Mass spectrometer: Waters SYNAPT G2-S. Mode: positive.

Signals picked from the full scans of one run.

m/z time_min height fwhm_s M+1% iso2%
327.0816 18.67 3.3e2 37 - -
476.3032 18.73 1.1e3 131 - -
224.1275 18.73 9.1e2 148 - -
388.2530 18.73 7.9e2 291 - -
784.4854 18.73 5.0e2 37 - -
824.7752 18.73 4.8e2 25 - -
179.1179 18.73 4.6e2 94 - -
224.0594 18.73 4.2e2 33 - -
690.2012 18.73 3.7e2 32 - -
801.6252 18.73 3.5e2 57 - -
766.6882 18.73 3.5e2 37 - -
322.2116 18.81 1.3e3 164 - -
195.1567 18.81 1.1e3 103 - -
427.3871 18.81 9.5e2 323 - -
810.7530 18.81 6.1e2 54 - -
631.1134 18.81 5.1e2 49 - -
235.1831 18.81 4.8e2 41 - -
269.2657 18.87 8.9e2 184 - -
212.2005 18.87 7.1e2 160 - -
250.1817 18.87 4.6e2 20 - -
496.4184 18.87 4.5e2 61 - -
789.6370 18.87 4.4e2 29 - -
806.7195 18.87 3.6e2 41 - -
423.2165 18.87 3.4e2 32 - -
153.1384 18.93 1.2e3 98 - -
194.1172 18.93 5.5e2 78 - -
196.1698 18.93 4.4e2 86 - -
744.5740 18.93 3.5e2 37 - -
210.1844 19.01 1.2e3 300 - -
556.4352 19.01 8.1e2 86 - -
468.3867 19.01 6.7e2 339 - -
202.1797 19.01 4.5e2 52 - -
105.0331 19.01 4.4e2 32 - -
355.2154 19.01 4.4e2 82 - -
222.0856 19.07 6.6e2 156 - -
445.2890 19.07 6.6e2 115 - -
270.3147 19.07 6.0e2 118 - -
551.3255 19.07 4.8e2 25 - -
815.6378 19.15 5.8e2 44 - -
299.1605 19.15 5.6e2 106 - -
